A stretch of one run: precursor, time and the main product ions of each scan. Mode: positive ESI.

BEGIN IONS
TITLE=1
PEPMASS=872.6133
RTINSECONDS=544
197.9587 11
226.9514 32
265.9667 17
272.7002 11
277.1753 12
311.2282 12
362.9269 29
365.1389 12
389.1979 11
401.9386 13
402.9608 11
430.9238 28
469.9315 24
533.9935 11
577.4566 26
605.9000 13
805.5197 13
805.5611 14
810.6162 11
810.7654 13
827.9427 11
844.0924 11
868.6423 15
869.5907 18
869.6398 39
870.6549 20
871.0864 11
872.6068 100
END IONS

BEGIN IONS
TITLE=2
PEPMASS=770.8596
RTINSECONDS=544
158.9666 28
197.9727 18
226.9523 100
227.9442 21
265.9616 48
265.9909 27
294.9380 37
362.9243 45
430.9095 67
431.9076 28
485.3157 25
487.3106 22
489.2899 24
498.9081 42
499.3366 18
566.8908 23
631.5328 24
633.5020 20
690.5402 18
702.8476 19
728.0300 19
738.2487 22
745.1749 33
753.6884 20
767.5477 34
767.5876 32
768.5480 24
768.6125 26
END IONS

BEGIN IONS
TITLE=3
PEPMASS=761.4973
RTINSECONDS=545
226.9493 7
255.9305 5
262.2612 7
287.0928 5
365.1250 9
393.2560 5
692.9236 5
713.9708 5
725.5135 8
726.0120 6
726.9811 5
727.4360 5
727.5062 99
727.6128 8
727.9000 5
728.0076 100
728.5079 41
728.6619 5
729.0087 11
729.5138 6
741.1826 6
744.8425 5
757.5558 8
757.5877 5
758.5455 12
759.1751 5
759.5528 15
759.5636 7
END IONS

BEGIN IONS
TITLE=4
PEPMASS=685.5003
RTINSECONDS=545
123.1145 6
135.8284 6
149.0576 7
158.8561 6
158.9557 6
218.1231 6
226.9637 9
249.1433 6
359.2614 6
374.2373 7
399.2149 6
401.2274 100
402.2329 17
403.2427 14
404.2518 7
431.2773 8
545.3697 6
558.4586 9
602.9064 6
654.9558 6
666.7966 6
667.4467 6
667.8063 7
673.4757 7
682.4987 6
682.5676 6
683.4849 13
685.4947 35
END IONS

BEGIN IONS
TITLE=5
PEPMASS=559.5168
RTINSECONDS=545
58.0283 10
105.0731 11
177.1481 13
189.1263 8
195.0956 12
196.9860 9
205.0854 11
216.9207 9
226.9682 7
233.1142 13
248.2653 11
256.9048 15
263.1669 8
265.1738 9
281.3005 10
282.2785 11
301.1759 8
305.2059 12
307.0777 8
312.8715 10
321.0595 8
334.2029 12
381.2786 9
500.2648 11
557.4120 13
557.4479 7
557.6365 10
559.5159 100
END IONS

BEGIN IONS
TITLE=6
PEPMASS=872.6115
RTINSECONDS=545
129.9875 9
158.9703 8
226.9520 47
228.9586 10
265.9641 26
314.8971 9
335.1818 16
336.2234 9
362.9268 20
401.9341 12
447.8979 12
469.9167 12
503.3784 8
532.4543 8
537.9252 12
559.5182 12
563.8423 8
566.8884 15
635.8464 10
665.5268 10
693.2535 9
748.5264 9
810.5992 10
869.6516 23
870.1242 12
870.6303 26
871.0874 8
872.6103 100
END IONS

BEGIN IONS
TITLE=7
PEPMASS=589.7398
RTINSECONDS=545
170.9625 10
171.0977 14
179.1012 11
208.1092 10
216.9266 12
226.9802 15
249.1621 9
261.1437 19
262.1518 9
277.1770 10
330.2668 11
334.3119 10
335.2137 9
337.0990 10
366.1459 10
403.9586 13
438.9132 9
487.4461 11
543.3006 13
551.2363 12
554.8790 9
577.0113 9
586.9020 10
587.3551 10
587.5075 12
587.5961 10
589.7352 100
END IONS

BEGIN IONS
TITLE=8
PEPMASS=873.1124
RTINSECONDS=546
165.1269 8
226.9511 65
265.9638 11
266.9673 8
294.9433 10
362.9191 24
407.0495 7
430.9206 10
431.9154 7
435.2797 10
498.8950 12
560.5272 10
605.8911 7
615.4293 9
626.4896 7
702.8618 8
726.0231 8
798.8218 7
810.5988 8
816.4011 8
836.5740 7
855.1897 8
869.6167 15
869.6393 21
869.6504 13
870.6539 12
870.7175 10
873.1135 100
END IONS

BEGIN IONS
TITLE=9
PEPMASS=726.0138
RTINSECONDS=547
226.9534 29
305.2093 30
362.9214 37
443.2600 30
443.3105 27
508.9611 26
639.4211 27
677.8428 28
685.4238 41
686.4412 38
690.4655 30
702.4559 25
705.2166 33
705.9227 31
707.2017 27
710.0018 27
723.5679 33
724.4697 48
726.0102 100
END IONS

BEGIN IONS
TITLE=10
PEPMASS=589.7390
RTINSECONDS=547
90.1027 15
158.9649 14
175.0271 12
184.9363 13
196.0916 12
215.0685 12
215.1152 13
226.9567 13
231.0584 12
237.1028 13
265.9684 19
281.0111 14
305.1745 22
306.1876 14
319.1676 12
339.2608 13
353.0444 16
365.1422 12
390.2305 13
451.3443 12
458.9929 12
557.9102 13
586.4075 12
586.9407 17
587.4600 21
587.5092 29
587.5431 36
589.7385 100
END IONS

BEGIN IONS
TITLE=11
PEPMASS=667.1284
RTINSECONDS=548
147.0449 12
149.0530 12
158.9557 12
178.1105 15
181.1137 14
197.1093 12
226.9503 46
251.1660 12
265.9716 17
283.2643 17
311.2967 21
311.3722 15
362.9348 34
381.1320 11
414.3240 12
434.9533 14
596.4755 19
625.5262 13
629.3738 11
632.3630 12
637.7547 12
646.4715 16
647.7866 14
664.4485 19
664.8258 12
665.4586 22
665.5588 21
667.1297 100
END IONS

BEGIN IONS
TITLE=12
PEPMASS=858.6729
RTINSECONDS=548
90.9522 20
121.1087 22
158.9682 36
159.1322 21
169.0005 25
226.9518 46
228.0154 20
255.1587 21
282.9778 20
283.0179 21
283.2555 21
362.9252 64
379.9140 22
430.9208 31
459.4190 20
469.9221 26
498.9033 21
555.9113 23
591.4307 21
826.5821 39
828.5875 23
837.8595 22
854.6333 42
854.7036 21
855.5995 52
855.6603 38
856.6073 22
858.6646 100
END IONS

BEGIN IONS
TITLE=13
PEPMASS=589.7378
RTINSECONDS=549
113.0589 9
124.9376 8
147.1104 7
184.9962 7
226.9527 15
235.0350 9
249.1099 10
250.8768 8
273.9073 8
275.1604 12
276.1861 7
289.0718 9
305.1900 7
332.9950 9
334.9464 8
365.0982 8
365.2008 9
381.2183 8
502.3106 8
521.4323 8
529.3643 10
578.0796 8
586.5341 7
586.7170 10
587.3833 12
587.4480 13
587.5516 20
589.7421 100
END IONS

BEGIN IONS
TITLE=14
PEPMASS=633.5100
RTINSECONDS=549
117.0709 16
156.9877 11
158.9626 43
226.9527 100
227.9529 14
240.1319 11
303.2201 15
315.1950 13
317.1803 19
318.1772 20
322.2485 12
337.2685 11
345.2207 13
347.2149 31
348.2346 12
362.9329 13
375.2783 12
377.2705 11
430.9906 13
503.4030 11
552.3691 16
557.1415 12
593.4358 12
599.4233 13
630.9501 13
631.4862 24
631.9345 14
633.5092 46
END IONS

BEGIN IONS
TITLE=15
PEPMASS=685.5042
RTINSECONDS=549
107.0786 5
119.0846 4
226.9513 9
246.0906 4
262.1852 5
271.1402 4
285.9229 4
294.9774 4
327.1896 4
369.2360 5
377.2367 6
399.2057 5
401.2310 100
402.2359 28
403.2390 5
429.2915 4
469.9342 4
485.3828 4
491.3589 4
562.4011 4
601.0943 5
666.7770 4
666.8129 8
669.4805 5
681.5496 4
682.4761 4
683.5046 6
685.5029 38
END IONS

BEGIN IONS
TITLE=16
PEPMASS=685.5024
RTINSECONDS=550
99.0637 4
121.8894 4
125.0598 4
128.9521 3
136.1629 4
153.0957 3
155.1000 3
193.1130 4
226.9563 8
234.1274 3
237.1186 3
245.1526 4
269.1727 3
289.7957 4
301.1772 4
306.9327 3
331.0927 3
345.2096 3
351.2168 3
399.2126 5
401.1637 4
401.2309 100
402.2343 38
431.2738 5
651.9293 3
666.8029 4
683.4791 5
685.5021 19
END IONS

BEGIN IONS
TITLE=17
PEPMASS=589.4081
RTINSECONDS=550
109.0982 11
165.1252 11
183.0998 15
195.0993 10
207.9668 14
217.0770 10
221.1062 10
226.9572 13
250.1466 12
250.9492 13
261.1591 12
266.9849 12
275.1626 12
287.1581 13
289.2070 14
303.1913 21
342.0139 10
365.1410 11
370.6510 11
405.0361 12
469.3696 10
489.3687 10
583.9220 10
586.4136 13
587.3433 14
587.4807 23
587.5499 32
589.4064 100
END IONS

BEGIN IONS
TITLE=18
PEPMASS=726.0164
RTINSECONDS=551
130.9992 19
132.9912 19
226.9512 29
265.9702 22
323.8352 19
352.0371 19
361.2390 21
371.2369 20
372.9860 24
399.2697 17
419.2490 24
461.1904 19
661.5826 21
666.7923 20
678.1103 19
680.4890 22
683.8700 22
685.4427 46
686.4442 33
689.4869 28
703.2502 19
706.1340 19
722.5862 20
723.0168 29
723.5352 28
723.6004 23
724.1711 29
726.0127 100
END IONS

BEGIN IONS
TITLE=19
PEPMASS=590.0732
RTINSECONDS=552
129.9859 17
251.2292 12
261.1587 12
277.1447 14
277.1712 11
291.1882 12
296.3685 13
303.1808 25
313.2665 17
332.2057 14
403.2687 17
405.3237 12
407.3760 13
413.2565 14
521.3921 13
525.4180 12
549.3209 16
549.9222 12
575.2996 13
587.4876 21
587.5466 21
588.3886 18
588.4601 28
588.5497 24
590.0739 100
END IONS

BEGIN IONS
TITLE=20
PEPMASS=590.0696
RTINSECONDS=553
219.1257 12
243.9388 12
251.1322 12
261.1468 21
265.9580 17
277.1428 12
303.2049 12
303.9914 16
307.1857 15
315.0559 15
321.1094 14
331.0732 15
333.2020 14
351.2041 12
352.8979 26
521.3542 12
522.3535 11
582.9636 11
584.7076 16
587.4516 16
587.5307 20
588.4496 22
588.5352 17
590.0723 100
END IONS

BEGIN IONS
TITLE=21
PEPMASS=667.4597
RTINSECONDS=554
129.9915 22
132.1504 19
175.9565 16
197.9780 17
226.9517 68
251.1623 17
265.9599 23
283.2667 26
311.2964 17
337.1026 18
362.9259 30
366.1345 23
385.2389 20
387.2500 18
415.2760 24
430.9220 37
547.7032 23
603.9420 17
628.4374 17
638.8785 20
647.7700 21
664.3219 20
664.4379 43
664.4888 26
665.4665 33
665.5074 30
665.8038 20
667.4644 100
END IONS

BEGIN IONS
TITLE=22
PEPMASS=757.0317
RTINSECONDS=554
129.1548 13
158.9588 28
182.1263 11
205.1680 11
216.9178 18
226.9533 40
265.9557 16
289.7572 12
333.2693 12
401.9947 14
411.3737 14
433.2992 12
435.2675 11
467.3665 12
473.2885 14
481.2671 12
501.2705 13
641.4191 11
647.4967 11
725.4913 19
727.0258 11
727.5128 19
728.0132 29
728.5224 15
736.8380 12
754.5733 12
755.5234 21
757.0306 100
END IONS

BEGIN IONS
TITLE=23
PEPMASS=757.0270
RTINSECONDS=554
129.9891 11
203.0581 9
226.9550 22
236.9797 8
262.2547 7
265.9663 12
343.2159 8
352.9108 11
362.9278 10
413.4290 8
419.0190 7
469.9664 9
498.9092 13
540.6665 8
677.7861 9
692.5951 8
699.7921 9
727.5060 41
728.0080 8
732.4884 8
739.4957 14
753.5195 16
753.5770 8
754.4998 13
754.5539 10
755.1519 8
755.5223 34
757.0289 100
END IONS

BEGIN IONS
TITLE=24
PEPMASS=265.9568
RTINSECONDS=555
100.8564 28
105.0629 65
129.9868 73
139.1108 42
154.1498 36
189.1290 31
193.1507 54
221.1731 51
221.9101 53
222.8530 53
224.0747 47
229.8591 51
239.1273 38
241.8302 59
248.8232 44
249.1432 100
255.0405 68
END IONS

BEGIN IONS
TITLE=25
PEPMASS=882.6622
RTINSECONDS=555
176.9020 15
191.1088 15
197.9700 15
226.9463 36
242.9335 17
259.1310 15
265.9536 19
280.0878 15
304.9732 15
305.1503 19
311.0803 15
329.2341 16
333.2003 14
361.2274 16
362.9176 16
469.9147 16
498.3187 16
512.1558 15
581.4009 15
599.3134 16
615.6031 15
629.4054 20
747.5659 15
864.6594 17
879.6249 35
880.1229 15
880.6279 16
882.6571 100
END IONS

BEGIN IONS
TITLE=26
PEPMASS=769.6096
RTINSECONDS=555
158.9612 27
160.9707 14
175.0266 17
192.1131 11
223.1232 11
226.9513 100
227.9541 15
265.9599 11
345.2412 12
362.9196 16
365.1952 13
385.2413 12
430.9170 18
484.3516 14
485.2879 19
486.2867 12
487.3105 15
513.3292 12
633.5070 11
634.0876 11
683.4249 11
706.6310 12
745.5262 12
745.8195 14
767.5576 20
767.6558 11
768.0074 11
769.6087 69
END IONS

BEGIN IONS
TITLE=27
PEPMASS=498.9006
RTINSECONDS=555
148.0009 9
158.9629 75
159.9646 10
159.9883 11
179.8551 12
193.0817 11
201.1802 14
214.9892 10
217.1228 12
222.0671 12
226.9517 100
227.9488 11
231.0575 11
250.9165 11
252.8921 9
265.1382 10
294.9316 9
360.3250 8
362.9291 9
363.9727 12
416.8767 10
431.0256 10
442.3190 9
456.3203 8
483.3150 12
496.3232 10
497.3104 18
497.3780 14
END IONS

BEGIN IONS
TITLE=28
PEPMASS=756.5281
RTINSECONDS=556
158.9685 8
216.9184 5
226.9489 14
263.1773 4
301.7222 5
420.8947 4
430.9018 8
469.9224 5
485.2926 7
498.8901 5
499.5861 4
515.3754 4
619.4839 6
623.4793 5
704.0044 5
710.8522 5
711.3919 6
712.3815 6
725.5026 4
726.0132 6
726.5132 4
737.7309 4
752.5495 4
753.5572 7
754.0372 4
754.1542 4
754.5842 4
756.5333 100
END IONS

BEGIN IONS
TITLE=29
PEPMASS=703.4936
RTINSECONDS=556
129.9885 9
158.9650 14
165.0815 10
206.0925 9
226.9510 100
263.8164 8
265.9626 11
266.9599 13
294.9405 14
362.9260 43
363.9363 11
365.1331 15
378.2959 8
393.2039 9
430.9142 37
431.2581 8
431.9134 10
617.5504 9
633.4991 9
635.3720 8
659.3464 8
670.4520 12
678.7980 8
700.5179 10
700.9624 13
701.5248 33
703.5024 55
END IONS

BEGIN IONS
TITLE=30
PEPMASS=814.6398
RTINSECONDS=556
158.9619 26
191.1063 24
226.9492 33
278.0657 25
278.2481 25
298.9757 23
340.0489 22
357.1775 23
370.2523 22
417.2354 24
472.4108 23
502.2964 25
527.2971 33
529.3472 29
541.3481 27
546.3282 22
657.4893 28
677.4621 24
717.2175 23
739.1250 29
741.4946 30
757.5098 22
774.5148 25
784.5690 25
811.1079 24
811.6009 24
812.5885 22
814.6373 100
END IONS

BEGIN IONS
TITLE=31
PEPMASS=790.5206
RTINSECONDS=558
158.9659 12
226.9503 48
236.1458 12
242.9315 12
265.9647 19
303.1299 15
304.9814 13
311.9414 12
362.9283 14
365.3526 12
437.2067 13
503.1440 17
539.3196 12
546.0129 12
738.5421 12
755.5745 11
756.5256 67
757.0362 100
758.0251 12
759.0356 18
759.5472 12
771.1990 17
786.5352 11
786.6019 14
787.5729 15
787.9654 12
788.0662 12
788.5840 27
END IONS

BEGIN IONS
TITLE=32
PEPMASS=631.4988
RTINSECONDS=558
158.9645 20
179.0727 7
204.1846 8
226.9527 61
291.1607 7
294.9409 8
298.1995 7
317.1707 91
318.1790 23
319.1778 13
347.2236 10
362.9291 18
365.1472 8
375.2414 8
430.9135 13
529.3044 8
530.3752 14
586.4313 10
587.4467 9
589.3976 13
594.8798 8
628.0998 24
628.4343 40
628.5355 7
628.7689 38
629.0958 35
629.4766 100
629.7669 14
END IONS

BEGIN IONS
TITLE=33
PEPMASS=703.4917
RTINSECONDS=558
158.9752 32
226.9518 96
227.9531 14
232.9453 9
265.9613 15
285.1532 11
291.8980 9
294.9342 17
323.2056 9
362.9254 33
365.1330 19
383.1811 9
387.7369 9
401.9384 13
430.9142 29
451.2901 10
498.9026 12
566.8936 13
590.0737 8
634.5085 14
665.9194 9
669.4697 9
676.9144 9
678.1410 9
683.8176 10
701.4896 12
701.5623 16
703.5010 100
END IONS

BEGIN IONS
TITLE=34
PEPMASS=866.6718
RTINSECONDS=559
158.9631 20
226.9530 34
256.9602 10
265.9612 16
294.9448 12
295.1380 11
301.2325 12
354.1183 12
356.0742 12
362.9303 12
370.2301 10
375.2899 11
403.2814 10
514.2078 10
583.4130 13
584.4124 13
614.3906 16
659.5571 10
786.8445 12
830.5991 14
832.6493 11
856.2180 10
862.5799 12
863.6082 10
864.5867 20
864.6264 13
865.1140 10
866.6671 100
END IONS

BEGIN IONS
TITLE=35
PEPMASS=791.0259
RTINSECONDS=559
158.9625 17
226.9550 26
227.9499 11
265.9647 22
353.0452 15
430.9190 12
431.9237 12
502.9749 12
606.9146 10
631.5148 10
634.8904 12
689.3619 10
702.8676 11
743.4846 10
752.1738 10
756.5370 61
757.0310 100
757.2630 10
757.5347 29
757.8266 10
758.0226 22
758.5919 10
777.4132 10
787.5718 14
788.5279 11
788.5712 17
788.6324 12
789.4999 13
END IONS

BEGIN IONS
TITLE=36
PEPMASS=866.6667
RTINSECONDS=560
193.1159 11
198.9623 11
204.1877 10
216.9249 11
217.0830 15
226.9510 32
265.9617 19
277.9836 13
288.1533 12
362.9281 26
390.0942 13
417.2137 12
526.6918 11
586.3564 13
611.4029 21
613.4009 11
614.4179 11
615.4316 27
616.4308 12
747.0026 11
783.0847 11
845.5867 12
854.3228 10
864.3544 12
864.5918 16
864.9274 11
865.1021 21
866.6718 100
END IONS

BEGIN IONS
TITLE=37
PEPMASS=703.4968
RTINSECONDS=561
109.1067 7
158.9643 17
223.1334 9
226.9521 100
227.9517 17
265.9643 15
265.9904 7
294.9366 16
301.1568 7
331.2125 8
360.2440 8
362.9249 14
363.9273 9
365.1335 20
392.2336 9
401.9500 16
430.9131 17
444.2264 7
498.9098 7
645.3971 10
663.4514 9
677.8159 8
681.7767 7
682.7896 8
700.4950 8
701.5194 24
701.9930 7
703.5025 70
END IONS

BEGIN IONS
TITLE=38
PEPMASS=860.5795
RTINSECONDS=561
127.0710 6
129.9870 7
183.0965 7
226.9481 16
228.9523 7
265.9587 10
265.9843 7
305.0918 7
305.9781 8
320.9531 7
337.2967 7
343.2196 7
398.3081 6
411.3381 7
446.2763 7
466.3146 6
482.2872 8
530.2048 7
662.6190 7
698.4579 9
718.9944 12
719.5079 7
743.7587 7
792.5950 100
793.6011 50
794.6014 12
857.6722 24
858.6641 16
END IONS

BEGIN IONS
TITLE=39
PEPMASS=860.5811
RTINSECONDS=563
129.9887 10
155.0619 11
183.1175 11
204.1067 11
226.9533 13
227.9605 11
265.9626 24
266.1165 10
301.2065 15
320.9949 10
367.1276 10
380.9558 11
445.2884 10
469.9219 12
482.3007 19
605.8895 10
685.4788 10
689.9946 11
736.7343 10
757.0500 17
792.5912 100
792.7448 14
793.5958 69
794.5901 33
797.5864 10
857.6688 37
858.2443 12
858.6564 28
END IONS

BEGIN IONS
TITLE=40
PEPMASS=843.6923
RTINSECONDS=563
167.0101 8
205.0814 8
218.9223 8
226.9502 18
226.9763 13
243.9415 12
285.8135 8
305.0943 9
350.2018 8
433.3417 100
434.3451 47
434.4541 8
435.3408 9
435.3996 10
436.2298 8
445.0492 9
585.3411 8
664.4541 9
744.5025 9
756.5186 26
757.0301 12
839.6514 9
840.5428 8
840.6594 25
840.7827 8
841.0745 8
841.5835 11
841.6636 16
END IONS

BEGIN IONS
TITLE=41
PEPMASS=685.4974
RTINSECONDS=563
137.1360 5
158.9586 9
189.1342 6
197.9749 7
226.9462 10
283.0168 6
331.1740 6
357.2586 6
399.2162 10
401.2305 100
401.3038 5
402.2314 11
403.2282 13
403.2533 16
408.8684 6
429.2613 7
431.2773 10
431.3265 6
443.2808 6
618.4572 7
636.4423 5
661.7812 6
666.7845 6
667.1335 7
667.4559 5
681.9847 11
683.4911 9
685.4903 25
END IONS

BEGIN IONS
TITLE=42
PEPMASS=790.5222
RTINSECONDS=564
50.9398 4
129.9839 5
158.9604 6
226.9509 11
227.9564 4
235.0430 4
362.9236 4
363.9461 4
430.9044 5
469.9210 4
504.3021 4
522.8897 4
663.0819 4
720.5846 4
741.3731 4
748.5587 4
756.5290 100
757.0275 67
757.2740 4
757.5294 26
757.9100 4
758.0308 16
758.5343 5
759.0356 4
761.0139 4
787.5551 5
788.0710 6
788.5579 6
END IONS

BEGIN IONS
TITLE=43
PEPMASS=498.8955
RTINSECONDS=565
50.0370 13
53.8937 9
90.9823 10
99.9677 9
121.0143 10
129.9809 10
133.9255 13
158.9651 60
173.1560 14
175.9538 11
200.9546 11
208.1350 11
216.9148 10
226.9172 10
226.9496 100
227.9574 10
228.9585 11
231.0574 10
296.9977 11
319.1383 10
362.9241 13
365.1685 10
391.2041 9
455.3354 10
458.3571 9
496.2433 9
496.3453 10
497.3026 10
END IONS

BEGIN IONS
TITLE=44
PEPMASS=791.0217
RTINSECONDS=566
107.9727 6
165.1036 7
226.9494 12
238.2236 6
265.9621 8
362.9220 10
386.9244 5
447.8890 5
447.9227 6
463.3248 5
467.3009 5
537.8994 6
566.9000 7
622.7117 6
714.4474 6
740.0512 6
743.1919 6
756.4384 6
756.5228 100
756.8602 7
757.0280 72
757.5256 50
758.0278 17
759.0355 9
761.5525 6
767.5044 5
770.1508 6
787.6035 13
END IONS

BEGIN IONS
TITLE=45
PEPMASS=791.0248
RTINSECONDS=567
218.9193 12
226.9520 26
265.9637 17
313.9974 7
362.9213 21
375.9349 9
401.9293 9
403.2468 7
447.9171 12
469.9113 11
488.9610 7
515.8990 10
605.8922 9
659.4864 8
709.5558 9
756.5239 93
756.6566 14
756.7587 10
757.0273 100
757.5258 27
758.0392 24
758.5461 18
760.5221 11
767.8243 8
787.5892 9
788.0669 9
788.5769 13
789.2116 7
END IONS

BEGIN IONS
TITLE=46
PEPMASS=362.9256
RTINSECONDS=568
65.9524 15
90.9771 21
114.0927 13
116.9952 19
158.9649 100
159.9609 14
175.1637 20
190.1780 20
199.0372 21
208.9220 15
226.9498 39
227.0673 17
227.1452 17
228.9679 14
243.1013 13
244.0944 11
254.1113 21
256.1249 13
274.1500 17
304.1789 13
305.2306 17
313.2870 19
319.1921 11
319.3093 20
334.6723 14
360.2462 11
361.2225 14
END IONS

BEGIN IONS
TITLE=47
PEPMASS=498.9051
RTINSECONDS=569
90.9729 11
91.9809 11
137.9222 11
138.9446 14
143.9293 10
148.1003 9
158.9289 8
158.9648 82
159.9634 10
203.9170 10
212.1505 12
226.9520 100
227.9516 8
252.8640 10
265.1385 8
273.1796 10
294.9457 8
296.9364 8
305.2202 15
362.3779 11
365.1363 12
367.1400 13
390.1514 12
426.2180 10
437.2864 12
456.9541 9
483.9847 14
496.0006 11
END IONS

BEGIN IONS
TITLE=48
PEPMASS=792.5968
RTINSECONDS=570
95.0845 4
147.1194 5
158.9641 11
165.1092 5
168.0889 5
186.0490 5
203.9084 4
205.0856 5
226.9510 11
301.1898 5
362.9267 5
363.0025 4
430.9104 14
464.2768 5
467.0702 6
482.3051 5
684.7047 4
749.4791 5
756.0530 5
756.5251 14
757.0257 18
757.1058 5
757.5366 16
758.5219 5
759.1234 5
760.5242 4
788.9957 5
792.5918 100
END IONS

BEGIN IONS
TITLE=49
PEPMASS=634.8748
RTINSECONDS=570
80.9266 12
90.9748 12
107.9647 12
112.9572 14
121.9041 15
129.9899 14
158.9656 100
159.9608 14
165.1603 12
179.8819 15
191.0646 12
226.9523 99
226.9875 13
228.9543 19
233.1509 14
247.9929 12
275.1252 12
294.9394 22
311.2941 12
329.1189 15
350.0872 13
362.9237 20
419.3491 12
447.2846 12
498.5321 12
559.5355 13
590.0813 12
613.0950 16
END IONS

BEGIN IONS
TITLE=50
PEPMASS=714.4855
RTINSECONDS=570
179.0641 18
203.9169 17
226.9476 47
226.9893 25
243.1631 23
264.8923 17
265.9595 38
272.9396 19
281.0572 18
298.9269 18
335.1707 17
362.9306 30
365.1499 18
375.3423 17
381.3138 18
428.3304 19
571.8456 19
573.9159 17
646.5184 26
649.8925 19
668.1407 20
668.4800 22
671.0118 19
680.4708 19
681.4796 21
695.4702 20
711.0192 29
714.4851 100
END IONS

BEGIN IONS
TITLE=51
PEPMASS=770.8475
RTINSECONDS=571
103.0307 5
121.0981 5
136.1113 5
158.9627 26
158.9876 6
165.0836 5
217.0790 6
226.8768 6
226.8994 5
226.9506 100
250.2556 8
262.2488 6
263.2680 8
278.1446 5
280.2643 5
294.9414 10
301.2139 5
320.8494 5
362.9279 25
378.2369 5
430.9142 18
430.9722 5
459.2732 5
485.3019 6
574.5602 5
615.3864 5
706.9432 6
755.5444 6
END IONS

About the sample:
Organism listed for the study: Homo sapiens
MS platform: maXis
Preparation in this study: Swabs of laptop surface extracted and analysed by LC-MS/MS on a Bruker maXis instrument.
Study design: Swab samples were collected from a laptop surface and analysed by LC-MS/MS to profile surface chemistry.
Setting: laptop surface
Material: laptop surface swab
Dataset: laptop v3
Keywords: Laptop
